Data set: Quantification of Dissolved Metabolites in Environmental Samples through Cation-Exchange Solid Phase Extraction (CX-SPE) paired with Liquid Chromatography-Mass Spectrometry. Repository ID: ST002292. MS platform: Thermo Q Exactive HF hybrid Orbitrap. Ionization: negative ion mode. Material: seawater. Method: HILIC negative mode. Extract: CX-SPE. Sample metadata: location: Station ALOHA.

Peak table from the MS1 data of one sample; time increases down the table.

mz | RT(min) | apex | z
134.059 | 1.02 | 8.0e4 | -
227.105 | 1.02 | 7.8e4 | -
187.073 | 1.02 | 7.7e4 | -
212.134 | 1.02 | 7.4e4 | -
199.062 | 1.02 | 7.3e4 | -
155.035 | 1.02 | 7.1e4 | -
147.056 | 1.02 | 6.3e4 | -
170.046 | 1.02 | 6.1e4 | -
197.083 | 1.02 | 6.1e4 | -
205.073 | 1.02 | 5.8e4 | -
199.098 | 1.02 | 5.7e4 | -
181.052 | 1.02 | 5.4e4 | -
176.094 | 1.02 | 5.4e4 | -
252.101 | 1.02 | 5.2e4 | -
122.035 | 1.04 | 2.7e5 | -
95.060 | 1.04 | 7.4e4 | -
378.146 | 1.04 | 6.7e4 | -
200.057 | 1.04 | 6.4e4 | -
170.082 | 1.04 | 5.3e4 | -
122.035 | 1.08 | 4.4e5 | -
138.067 | 1.08 | 3.3e5 | -
69.008 | 1.08 | 2.1e5 | -
76.987 | 1.08 | 1.7e5 | -
79.029 | 1.08 | 1.5e5 | -
84.019 | 1.08 | 1.1e5 | -
152.046 | 1.08 | 9.9e4 | -
84.044 | 1.08 | 8.1e4 | -
140.046 | 1.08 | 6.7e4 | -
119.036 | 1.08 | 4.9e4 | -
167.053 | 1.10 | 1.4e5 | -
184.109 | 1.10 | 7.2e4 | -
94.004 | 1.10 | 5.6e4 | -
139.006 | 1.12 | 4.4e5 | -
96.976 | 1.12 | 3.9e5 | -
248.055 | 1.12 | 1.1e5 | -
196.064 | 1.12 | 1.0e5 | -
227.093 | 1.12 | 9.9e4 | -
212.131 | 1.12 | 8.8e4 | -
227.268 | 1.12 | 6.1e4 | -
104.024 | 1.13 | 1.5e5 | -
